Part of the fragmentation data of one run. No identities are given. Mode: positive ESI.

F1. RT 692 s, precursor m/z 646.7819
117.089 45
175.130 57
313.192 41
351.222 42
371.233 38
380.241 54
389.247 88
409.261 80
409.763 37
438.281 75
438.779 35
447.286 100
467.302 57
496.322 46
505.327 98
563.365 96
621.410 98
622.412 50

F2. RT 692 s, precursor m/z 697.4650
117.088 9
175.133 6
226.947 6
380.242 5
389.244 7
395.243 7
409.259 7
419.255 7
424.258 8
438.280 6
447.284 8
453.291 6
505.324 5
511.328 5
563.363 6
593.378 6
679.456 6
697.466 100

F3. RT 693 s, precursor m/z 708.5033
117.086 64
175.131 92
380.238 81
388.237 62
389.243 87
405.240 66
409.266 67
417.258 72
417.759 67
446.279 81
447.285 56
475.296 65
504.321 65
505.325 64
563.370 77
695.437 72
706.124 56
706.460 100

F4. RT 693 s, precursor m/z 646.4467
117.089 74
157.101 43
175.130 56
186.122 49
351.222 38
380.241 55
389.245 99
409.261 89
409.767 41
438.280 51
438.780 36
447.284 100
467.304 91
496.325 43
505.326 81
563.368 70
621.407 89
622.408 47

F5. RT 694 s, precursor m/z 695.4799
117.089 75
186.121 56
233.169 73
419.257 77
424.270 68
438.285 64
447.285 89
453.283 59
467.303 79
477.299 85
482.310 100
505.328 88
511.330 75
540.353 59
563.366 65
593.376 83
621.404 89
679.449 89

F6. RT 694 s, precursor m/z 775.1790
81.031 3
99.081 4
117.089 4
133.084 4
157.119 5
175.129 4
233.170 3
396.241 4
402.244 4
409.263 3
431.276 4
467.300 4
570.358 4
726.148 6
726.478 5
737.486 4
742.479 3
775.176 100

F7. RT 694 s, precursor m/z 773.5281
115.076 60
117.089 99
133.084 55
157.116 73
173.097 71
175.131 100
186.123 63
396.231 92
447.286 60
467.305 55
468.299 56
490.306 52
512.318 75
737.488 55
769.840 52
770.188 52
770.499 56
770.836 67

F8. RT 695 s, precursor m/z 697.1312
117.089 5
158.962 4
186.121 3
361.213 3
389.243 4
395.245 3
419.256 5
424.270 3
438.278 3
447.284 5
453.286 3
482.303 5
496.319 3
505.326 5
511.328 3
621.414 4
679.453 4
697.132 100

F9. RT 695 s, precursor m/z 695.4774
99.078 42
117.089 100
157.120 42
158.961 43
175.131 42
389.244 76
409.260 55
419.253 52
424.270 62
447.280 49
453.285 42
477.297 51
482.307 52
511.326 65
563.366 48
593.384 42
651.420 58
679.457 45

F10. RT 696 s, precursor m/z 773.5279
117.090 55
133.084 63
157.120 100
175.131 72
273.188 47
433.271 61
447.287 57
483.293 56
505.329 61
525.344 49
541.330 46
547.353 55
548.341 46
563.370 74
564.369 50
621.412 72
665.441 49
769.842 53

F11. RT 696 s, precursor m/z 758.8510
87.045 65
117.089 82
175.129 65
226.951 56
388.238 44
389.254 50
419.256 51
467.297 67
518.334 51
519.829 51
526.333 46
548.344 46
555.357 53
563.371 47
755.500 70
755.836 56
756.175 55
756.488 100

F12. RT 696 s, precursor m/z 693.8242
99.079 59
115.073 56
117.089 82
175.131 84
361.213 78
380.242 71
389.247 85
395.246 57
419.254 94
424.265 63
447.287 60
477.292 57
482.310 86
482.806 65
505.327 82
563.365 70
621.408 100
679.450 91

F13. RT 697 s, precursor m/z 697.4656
117.091 4
226.947 5
389.244 4
409.264 4
419.254 4
424.267 6
447.284 3
453.792 4
477.302 4
482.306 4
505.321 4
511.329 4
535.332 4
563.366 4
621.411 4
651.411 4
679.450 3
697.466 100

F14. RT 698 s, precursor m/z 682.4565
117.090 3
157.115 3
175.133 5
380.233 3
409.260 6
447.283 4
489.315 3
491.310 4
505.324 3
518.336 4
549.349 3
563.363 5
607.379 3
621.401 4
665.440 4
679.450 6
680.451 3
682.457 100

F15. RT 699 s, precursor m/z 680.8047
99.077 75
117.088 64
226.950 48
331.206 52
375.230 68
380.239 63
402.254 87
409.264 59
431.774 57
433.274 62
438.282 60
447.287 100
460.296 85
489.315 50
549.353 59
563.365 53
607.395 76
677.433 68

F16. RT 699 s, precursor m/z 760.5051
117.088 7
133.085 4
157.123 3
175.132 3
345.205 3
403.250 4
409.256 3
438.278 4
461.287 3
467.297 4
490.310 3
496.315 4
519.327 4
548.347 4
548.847 3
563.372 5
577.370 4
760.504 100

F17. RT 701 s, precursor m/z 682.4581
117.088 5
175.130 5
371.237 3
389.243 5
402.250 3
431.274 5
433.269 4
438.284 5
447.291 5
467.300 3
489.313 3
491.316 4
496.319 4
505.325 3
607.400 3
665.436 3
679.454 4
682.456 100

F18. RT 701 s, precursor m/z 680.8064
157.121 48
175.130 49
313.195 45
373.234 52
375.232 49
389.245 76
431.279 48
433.271 75
438.283 44
447.280 100
460.296 46
491.316 52
505.333 57
547.352 46
607.395 72
621.410 67
677.433 56
678.677 45

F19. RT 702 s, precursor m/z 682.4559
117.088 4
157.102 3
373.234 3
389.245 4
402.253 4
433.274 4
447.286 6
460.294 5
491.315 4
496.323 3
505.329 3
549.352 3
563.369 4
621.406 4
665.432 3
679.452 6
680.450 3
682.456 100

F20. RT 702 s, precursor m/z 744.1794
87.044 59
99.079 100
117.090 68
133.084 47
157.121 54
175.128 75
410.258 51
439.272 66
460.291 45
468.292 59
496.325 52
507.311 45
563.382 62
584.377 55
623.385 49
679.461 58
739.474 57
740.818 57

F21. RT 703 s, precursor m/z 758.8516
87.043 59
99.081 41
115.074 40
117.090 83
133.084 40
151.084 39
175.130 66
233.168 53
389.246 39
439.280 38
447.288 59
490.306 100
505.326 57
519.327 40
679.451 67
725.449 41
737.495 67
756.485 44

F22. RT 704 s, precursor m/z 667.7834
90.976 3
117.089 8
158.963 4
226.948 8
380.240 3
389.248 7
409.263 5
438.283 7
438.783 3
447.288 8
467.305 7
467.805 3
496.328 4
505.330 7
525.342 4
563.366 7
621.409 6
667.782 100

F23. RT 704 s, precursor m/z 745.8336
99.078 6
117.090 5
157.120 5
175.130 5
380.241 4
389.243 3
409.268 3
410.258 4
439.272 4
446.280 3
447.290 4
468.291 4
497.313 4
526.332 4
555.359 4
563.366 4
584.370 3
745.830 100

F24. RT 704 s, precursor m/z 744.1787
99.080 64
115.076 73
117.088 94
157.119 57
186.122 70
233.170 82
380.240 59
410.251 60
439.270 93
447.277 69
468.291 69
497.309 61
505.328 100
526.335 67
555.356 59
621.407 70
737.491 80
741.475 60

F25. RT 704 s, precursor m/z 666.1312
99.079 41
117.089 70
158.962 60
175.129 54
226.948 70
313.194 41
371.231 39
380.242 48
389.248 63
409.260 65
438.284 66
447.290 99
467.307 63
496.320 49
505.327 100
563.368 74
621.413 75
663.437 40

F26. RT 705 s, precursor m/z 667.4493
117.089 6
157.121 3
158.961 5
175.132 5
226.948 7
351.220 3
380.243 5
389.245 6
409.263 6
409.765 4
438.283 7
447.289 8
467.304 5
496.323 5
505.327 5
563.369 5
621.414 4
667.449 100

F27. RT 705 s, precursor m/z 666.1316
99.080 41
117.089 62
158.962 54
175.131 53
226.948 59
233.172 37
331.204 37
380.243 47
389.247 69
409.263 63
438.280 56
447.287 100
467.301 54
496.325 63
505.330 62
563.367 72
621.407 57
622.411 53

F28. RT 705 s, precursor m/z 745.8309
99.079 3
117.090 7
175.129 4
409.264 4
410.255 3
431.276 4
439.275 3
447.290 4
449.270 3
467.303 4
468.297 5
497.308 6
505.325 4
621.409 3
737.486 3
738.507 4
739.482 3
745.832 100

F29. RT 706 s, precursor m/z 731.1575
87.043 3
117.090 5
158.963 4
226.947 3
380.239 3
417.253 3
438.285 3
446.278 5
447.290 4
463.280 3
475.798 3
504.321 4
505.324 3
563.363 3
679.459 5
682.446 3
723.480 3
731.157 100

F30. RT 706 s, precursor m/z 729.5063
99.080 54
115.077 55
117.089 100
175.128 54
226.948 43
389.247 42
446.281 54
447.287 45
463.281 49
467.301 42
475.306 45
504.319 48
621.414 69
637.412 47
726.159 48
726.483 60
727.470 59
727.958 57

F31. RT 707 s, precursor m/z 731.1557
117.090 5
226.949 3
388.241 3
389.245 4
409.264 6
446.279 5
447.288 3
467.301 3
475.304 3
504.323 5
505.328 3
525.345 3
563.369 5
621.405 3
665.442 3
679.446 3
695.444 4
731.155 100

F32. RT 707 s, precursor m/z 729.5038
87.043 49
117.090 56
157.119 54
175.130 69
226.946 46
233.173 50
347.201 50
359.224 50
389.248 50
438.280 51
446.278 63
475.301 71
504.322 71
505.325 48
521.319 52
679.455 100
695.441 45
727.973 46

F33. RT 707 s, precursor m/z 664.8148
117.089 50
158.962 35
175.130 37
186.122 30
226.948 33
313.194 31
380.240 81
389.246 65
409.264 48
438.280 64
438.788 31
447.287 100
467.303 74
496.324 40
505.332 70
525.344 34
563.369 52
621.411 62

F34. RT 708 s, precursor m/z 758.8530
117.090 100
151.083 30
157.123 34
175.131 58
226.953 50
233.173 36
255.156 28
374.224 34
377.214 35
389.247 33
432.768 37
435.248 32
490.315 55
496.334 36
548.361 37
621.420 31
667.438 36
756.995 41

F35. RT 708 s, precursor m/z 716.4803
87.044 4
157.121 3
361.214 3
380.243 3
395.250 3
409.260 4
419.252 4
424.272 5
438.280 3
447.285 3
453.283 4
482.318 4
569.371 3
621.408 4
622.421 3
667.780 3
668.119 3
716.481 100

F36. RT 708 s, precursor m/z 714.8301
117.088 61
313.200 44
361.210 43
389.247 58
395.247 45
409.269 44
424.272 46
447.289 51
467.805 42
477.294 44
482.310 64
505.334 55
668.128 51
679.447 66
709.465 69
711.481 100
711.811 72
712.141 71

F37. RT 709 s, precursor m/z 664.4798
87.043 39
117.090 72
175.129 62
186.121 63
233.174 46
351.221 39
380.239 53
389.244 60
409.263 73
438.284 62
438.786 45
447.286 100
467.306 62
496.321 45
505.330 86
525.346 46
563.370 69
621.411 68

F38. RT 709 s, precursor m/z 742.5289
117.089 86
226.949 53
333.187 48
389.246 96
438.278 48
439.269 73
447.287 59
467.304 51
468.295 48
496.324 69
507.304 57
679.432 61
716.146 73
716.479 95
716.822 59
737.494 100
740.491 65
740.738 54

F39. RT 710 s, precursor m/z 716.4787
117.090 3
175.133 3
380.250 3
389.246 4
438.284 4
447.285 3
467.300 4
477.293 3
505.332 5
511.336 3
535.337 3
569.885 3
621.420 5
651.425 3
679.446 4
683.780 3
709.454 5
716.481 100

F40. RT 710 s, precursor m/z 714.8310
117.088 82
342.210 65
389.243 67
409.260 85
438.283 100
447.285 75
467.306 72
482.307 66
496.330 85
505.328 82
525.344 75
540.352 74
593.379 83
651.418 95
667.790 66
679.455 73
709.466 61
711.803 76

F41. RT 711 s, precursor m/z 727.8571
117.091 25
157.121 19
175.132 22
226.950 24
371.237 20
388.239 21
389.245 20
417.260 21
438.287 32
447.291 31
475.301 19
504.322 25
505.324 33
563.371 21
621.412 27
685.425 100
686.431 49
726.151 18

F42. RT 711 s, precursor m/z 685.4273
90.974 2
158.964 3
226.950 2
667.448 3
667.781 5
681.934 3
682.125 67
682.193 7
682.457 100
682.793 57
682.958 2
683.127 36
683.410 3
683.458 15
683.791 3
685.427 40

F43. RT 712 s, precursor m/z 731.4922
117.088 5
157.103 5
158.960 4
175.131 5
186.123 4
226.949 10
233.171 4
389.243 4
438.281 4
446.281 6
467.308 4
467.795 4
475.302 8
505.328 4
563.364 4
621.415 4
729.980 5
731.489 100

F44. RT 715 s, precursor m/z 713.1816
99.081 49
117.088 76
157.120 47
233.172 59
389.247 100
395.247 58
409.262 84
419.260 85
424.269 61
438.285 74
447.288 52
453.293 77
460.299 55
482.309 52
505.327 53
621.413 58
651.418 62
709.474 65

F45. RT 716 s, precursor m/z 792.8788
101.096 51
117.089 89
157.122 60
158.962 68
173.093 53
175.132 70
186.124 68
187.114 68
226.946 100
233.174 61
367.219 82
425.256 51
431.274 55
549.360 79
599.389 90
628.409 65
679.458 53
737.502 53

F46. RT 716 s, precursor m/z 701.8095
90.975 4
115.074 4
157.120 4
158.961 9
226.948 19
402.264 5
409.264 5
438.287 5
467.305 5
496.332 4
505.333 5
518.339 5
621.412 5
679.445 4
680.462 4
698.440 4
699.452 6
701.807 100

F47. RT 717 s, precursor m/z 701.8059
90.976 5
117.089 6
158.962 9
226.950 25
375.224 4
380.246 5
389.246 4
431.275 6
433.273 5
438.279 7
460.299 4
489.320 6
505.329 4
563.375 5
621.412 5
679.452 6
698.450 5
701.807 100

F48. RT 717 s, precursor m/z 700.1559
117.090 35
158.961 47
175.131 26
226.949 100
233.172 25
375.232 34
389.247 21
402.249 24
409.260 22
433.273 22
438.281 23
447.289 23
460.298 20
467.311 21
505.336 31
563.368 28
621.415 33
679.455 27

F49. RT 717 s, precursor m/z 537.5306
162.996 3
281.294 13
282.276 100
283.280 21
299.301 24
300.305 7
537.532 5

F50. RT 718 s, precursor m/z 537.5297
90.977 3
162.995 3
281.292 17
282.277 100
283.280 20
284.282 2
299.302 22
300.309 5
537.528 4

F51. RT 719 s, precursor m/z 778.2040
89.061 54
99.079 100
175.131 92
186.123 51
233.172 88
244.163 52
351.229 56
389.245 48
403.245 63
447.289 83
490.807 57
497.329 49
505.323 82
519.329 67
563.370 67
621.403 52
774.854 56
775.182 50

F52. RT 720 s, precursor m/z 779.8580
87.045 5
117.091 5
133.087 3
151.083 3
175.132 5
197.116 4
215.144 3
226.952 5
380.241 5
403.244 3
432.265 4
438.281 4
461.291 4
467.306 3
490.310 3
548.861 4
549.357 4
779.857 100

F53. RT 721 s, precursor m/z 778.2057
117.090 100
151.084 57
157.122 93
175.132 66
244.163 46
333.182 44
374.223 52
381.229 46
389.249 47
409.262 54
432.274 57
438.285 50
447.286 71
467.305 44
577.369 56
621.414 85
680.461 49
737.496 48

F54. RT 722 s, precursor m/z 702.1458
115.073 5
117.090 5
158.961 7
226.951 12
375.233 5
389.243 4
402.260 8
409.262 5
431.277 6
431.782 6
433.276 5
438.287 6
447.289 5
460.297 6
467.307 4
489.316 6
679.455 4
702.143 100

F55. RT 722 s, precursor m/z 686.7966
117.090 7
175.133 4
226.949 6
233.173 4
380.743 4
389.251 9
409.261 4
438.281 4
447.288 5
467.305 4
496.329 4
505.332 5
563.366 7
621.407 6
622.425 4
667.451 5
679.457 6
686.799 100

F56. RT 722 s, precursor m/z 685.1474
117.089 49
158.961 45
226.949 69
371.237 53
380.246 44
389.249 66
409.261 65
438.280 67
438.789 46
447.290 71
496.326 64
505.329 70
621.416 70
679.458 66
682.124 92
682.193 68
682.461 100
682.792 87

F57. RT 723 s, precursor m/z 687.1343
117.090 6
129.988 3
175.133 4
186.122 5
389.247 4
409.264 5
438.281 9
447.282 8
467.305 8
496.324 6
496.829 5
505.329 5
554.361 4
563.377 4
621.415 4
667.783 5
679.461 5
687.132 100

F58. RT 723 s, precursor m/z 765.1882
157.121 3
175.132 5
186.123 4
226.950 11
233.175 3
409.268 6
417.262 5
439.768 3
447.292 3
449.271 3
467.308 3
475.302 3
505.328 5
525.335 4
565.347 3
737.497 3
739.478 3
765.184 100

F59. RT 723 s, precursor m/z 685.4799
87.043 49
117.090 65
158.966 39
175.130 60
313.196 43
351.221 52
380.247 47
389.246 60
409.267 49
438.282 74
447.290 77
467.313 100
496.328 69
505.333 83
563.374 69
621.409 65
679.455 56
682.449 48

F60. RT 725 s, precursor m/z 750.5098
108.085 5
117.092 4
175.133 7
226.950 7
388.242 4
409.261 4
446.287 4
447.289 4
453.293 4
467.323 4
475.291 4
475.811 3
540.351 4
563.373 4
621.418 4
679.455 4
695.443 4
750.508 100

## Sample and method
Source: Rattus norvegicus
Acquired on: impact
Study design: Untargeted LC-MS/MS metabolomics of rat cecal contents arranged in a 96-deep-well plate, with blank wells interleaved between samples.
Sample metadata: method: C18 reversed-phase UHPLC, positive mode, Bruker maXis Impact; material: cecal content
Keywords: GNPS, Metabolomics
